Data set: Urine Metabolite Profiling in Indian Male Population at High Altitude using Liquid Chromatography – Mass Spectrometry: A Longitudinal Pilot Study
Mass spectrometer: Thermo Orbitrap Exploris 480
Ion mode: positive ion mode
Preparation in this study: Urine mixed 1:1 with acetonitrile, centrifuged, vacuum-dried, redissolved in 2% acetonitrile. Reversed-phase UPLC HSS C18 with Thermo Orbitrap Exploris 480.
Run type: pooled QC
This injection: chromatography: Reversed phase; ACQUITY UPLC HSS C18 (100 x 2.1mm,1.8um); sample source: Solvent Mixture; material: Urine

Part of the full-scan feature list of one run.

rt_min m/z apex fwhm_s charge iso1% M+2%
5.04 394.1712 1.8e7 6 1 20 -
5.04 411.2494 1.7e7 5 1 27 -
5.04 366.1398 1.6e7 5 - - -
5.04 202.0476 1.3e7 4 - - -
5.04 236.0953 8.2e6 5 - - -
5.04 165.0911 8.2e6 5 - - -
5.04 576.1293 8.0e6 6 1 35 -
5.04 398.2025 6.5e6 5 - - -
5.04 230.0483 5.7e6 4 - - -
5.04 303.1553 4.5e6 4 - - -
5.04 413.0434 4.3e6 6 - - -
5.04 166.0864 3.7e6 6 - - -
5.04 173.0809 3.4e6 6 - - -
5.04 217.1072 3.3e6 10 - - -
5.04 265.1185 3.1e6 5 - - -
5.04 404.1555 2.8e6 5 - - -
5.04 155.0704 2.7e6 8 - - -
5.04 249.1122 2.6e6 6 - - -
5.04 591.0937 2.5e6 5 - - -
5.04 163.0754 2.4e6 11 - - -
5.04 207.1017 2.3e6 16 - - -
5.06 279.6863 1.8e7 5 2 28 -
5.06 134.0601 1.5e7 3 1 15 -
5.06 267.1229 1.5e7 5 1 18 -
5.06 436.1454 7.5e6 5 1 19 -
5.06 123.0441 6.3e6 6 - - -
5.06 320.1706 6.2e6 5 - - -
5.06 152.0707 6.2e6 10 - - -
5.06 285.1335 6.1e6 5 - - -
5.06 392.1191 6.1e6 4 - - -
5.06 1153.5411 4.3e6 3 1 103 -
5.06 1153.8747 4.3e6 8 3 132 -
5.06 396.1868 3.3e6 10 - - -
5.06 363.1653 2.4e6 6 - - -
5.06 181.0628 2.4e6 5 - - -
5.08 122.0601 1.5e7 6 - - -
5.08 164.0377 1.4e7 5 - - -
5.08 250.1110 9.9e6 5 - - -
5.08 316.2120 5.5e6 5 - - -
5.08 400.1241 4.4e6 5 - - -
5.08 198.0584 4.3e6 5 - - -
5.08 122.0271 3.8e6 6 - - -
5.08 308.1166 3.7e6 4 - - -
5.08 443.1656 3.6e6 3 - - -
5.08 224.0919 3.1e6 6 - - -
5.08 302.1236 2.8e6 4 - - -
5.08 306.1372 2.3e6 7 - - -
5.09 263.1392 1.9e7 6 1 14 -
5.09 335.1968 1.9e7 4 1 16 -
5.09 425.2287 1.4e7 8 1 20 -
5.09 166.1228 8.3e6 5 - - -
5.09 313.1396 7.0e6 5 - - -
5.09 199.1442 6.1e6 5 - - -
5.09 294.1373 4.1e6 4 - - -
5.09 437.1771 3.4e6 8 1 22 -
5.09 187.0966 2.8e6 6 - - -
5.09 359.0734 2.6e6 4 - - -
5.09 247.1671 2.4e6 4 - - -
5.09 149.0598 2.3e6 5 - - -
5.11 206.0847 1.9e7 5 - - -
5.11 188.0741 1.3e7 4 - - -
5.11 262.1110 1.0e7 4 - - -
5.11 159.1017 9.5e6 4 - - -
5.11 335.1340 8.0e6 4 - - -
5.11 102.1278 6.8e6 29 - - -
5.11 200.1283 6.8e6 4 - - -
5.11 317.1233 5.8e6 5 - - -
5.11 241.1186 5.6e6 5 - - -
5.11 218.1389 4.7e6 4 - - -
5.11 191.1068 4.6e6 8 - - -
5.11 332.1342 4.4e6 5 - - -
5.11 177.0547 4.2e6 5 - - -
5.11 141.0911 4.0e6 5 - - -
5.11 357.1162 3.4e6 4 - - -
5.11 247.0867 3.4e6 8 - - -
5.11 166.0499 3.2e6 5 - - -
5.11 214.0534 3.1e6 5 - - -
5.11 148.0394 3.0e6 5 - - -
5.11 123.0805 2.7e6 5 - - -
5.11 428.1920 2.5e6 4 - - -
5.11 261.0793 2.4e6 4 - - -
5.11 146.0635 2.3e6 4 - - -
5.12 156.1020 2.1e7 4 1 8 -
5.12 418.1349 9.5e6 5 1 21 -
5.12 202.0712 8.8e6 4 - - -
5.12 269.1134 6.9e6 5 - - -
5.12 190.1075 6.1e6 4 - - -
5.12 310.1651 4.8e6 4 - - -
5.12 144.1020 3.9e6 6 - - -
5.12 167.0704 3.6e6 5 - - -
5.12 225.0760 3.0e6 4 - - -
5.12 551.2354 2.9e6 4 - - -
5.12 172.0970 2.8e6 9 - - -
5.12 320.1165 2.5e6 5 - - -
5.12 100.0393 2.4e6 4 - - -
5.12 167.1067 2.4e6 34 - - -
5.14 545.1375 1.4e7 4 1 27 -
5.14 182.0813 8.4e6 6 - - -
5.14 278.1059 7.8e6 5 - - -
5.14 290.1964 6.8e6 5 - - -
5.14 578.1871 4.3e6 4 - - -
5.14 344.1343 4.1e6 4 - - -
5.14 203.0817 3.1e6 5 - - -
5.14 358.1136 2.9e6 7 - - -
5.14 339.1078 2.8e6 4 - - -
5.14 144.0809 2.8e6 5 - - -
5.14 391.1536 2.5e6 4 1 37 -
5.14 330.1913 2.4e6 5 - - -
5.16 344.2282 1.8e7 5 - - -
5.16 195.0878 1.2e7 4 - - -
5.16 409.1643 1.1e7 4 1 31 -
5.16 344.2071 8.3e6 8 1 25 -
5.16 279.1011 8.2e6 5 - - -
5.16 304.0488 5.4e6 5 - - -
5.16 441.1509 5.4e6 6 - - -
5.16 327.2015 5.1e6 4 - - -
5.16 170.0601 4.2e6 5 - - -
5.16 305.1246 3.8e6 5 - - -
5.16 230.1025 3.5e6 5 - - -
5.16 412.2528 2.9e6 4 - - -
5.16 119.0856 2.8e6 6 - - -
5.16 217.1588 2.4e6 5 - - -
5.16 214.1552 2.4e6 4 - - -
5.17 263.1028 8.5e6 4 1 15 -
5.17 129.0660 7.0e6 6 - - -
5.17 244.1317 6.6e6 4 - - -
5.17 225.1235 6.0e6 5 - - -
5.17 356.1934 5.1e6 4 - - -
5.17 566.2269 4.3e6 5 1 33 -
5.17 401.2035 3.6e6 5 - - -
5.17 244.1544 3.1e6 5 - - -
5.17 360.1769 3.0e6 4 - - -
5.17 340.1605 2.4e6 5 - - -
5.19 342.1914 1.3e7 6 - - -
5.19 507.2443 4.5e6 4 - - -
5.19 344.1820 3.3e6 4 - - -
5.19 422.2025 2.9e6 9 - - -
5.19 301.0855 2.6e6 7 - - -
5.20 225.0615 6.0e6 4 - - -
5.20 245.1496 2.9e6 5 - - -
5.22 147.0764 1.9e7 4 - - -
5.22 329.2073 9.2e6 4 - - -
5.22 762.8700 4.4e6 5 - - -
5.24 192.1042 1.5e7 6 - - -
5.24 101.0710 9.8e6 6 - - -
5.24 236.1647 5.8e6 4 - - -
5.24 358.2072 5.1e6 5 - - -
5.24 436.2081 4.1e6 3 - - -
5.25 131.0532 1.9e7 6 1 14 -
5.25 219.1129 1.8e7 6 1 8 -
5.25 226.3703 8.6e6 5 - - -
5.25 310.1763 8.0e6 8 1 24 -
5.25 220.0969 7.0e6 6 - - -
5.25 300.1805 5.0e6 5 - - -
5.25 202.0864 2.7e6 6 - - -
5.27 381.1879 2.1e7 5 1 27 11
5.27 303.0743 9.9e6 8 - - -
5.27 226.3734 6.6e6 6 - - -
5.27 831.2867 4.8e6 6 1 46 -
5.27 583.1485 2.9e6 6 - - -
5.29 115.0754 1.7e7 4 - - -
5.29 393.1521 5.3e6 7 - - -
5.29 527.2503 3.0e6 8 - - -
5.29 185.0808 2.8e6 9 - - -
5.29 343.0961 2.5e6 3 - - -
5.29 102.0550 2.4e6 8 - - -
5.30 316.2120 1.7e7 4 - - -
5.30 525.1944 4.9e6 4 - - -
5.30 217.1071 3.7e6 4 - - -
5.30 487.2288 2.3e6 4 - - -
5.32 427.1576 2.0e7 4 - - -
5.32 304.2120 1.1e7 8 1 15 -
5.32 241.1073 6.3e6 4 - - -
5.32 147.0441 6.0e6 3 - - -
5.32 493.2661 5.2e6 4 - - -
5.32 259.1178 3.9e6 4 - - -
5.32 144.0808 3.5e6 4 - - -
5.32 290.1964 2.6e6 4 - - -
5.32 181.0973 2.6e6 7 - - -
5.33 372.1868 1.8e7 4 1 12 -
5.33 229.1548 1.3e7 4 1 10 -
5.33 320.1607 6.9e6 4 - - -
5.33 401.2034 6.8e6 5 1 16 -
5.33 274.1109 4.8e6 4 - - -
5.33 328.1756 4.6e6 5 - - -
5.33 316.1215 4.1e6 4 - - -
5.33 402.1399 3.8e6 5 - - -
5.33 289.1396 3.3e6 3 - - -
5.33 396.1868 3.1e6 5 - - -
5.33 358.1976 2.6e6 5 - - -
5.33 347.1704 2.5e6 6 - - -
5.33 445.1458 2.4e6 5 - - -
5.33 134.0601 2.4e6 8 - - -
5.35 245.0922 1.2e7 5 1 15 11
5.35 221.0922 8.6e6 4 - - -
5.35 203.0816 7.4e6 4 - - -
5.35 157.0761 7.3e6 4 - - -
5.35 285.0848 5.3e6 4 - - -
5.35 175.0866 4.9e6 4 - - -
5.35 287.1061 3.3e6 7 - - -
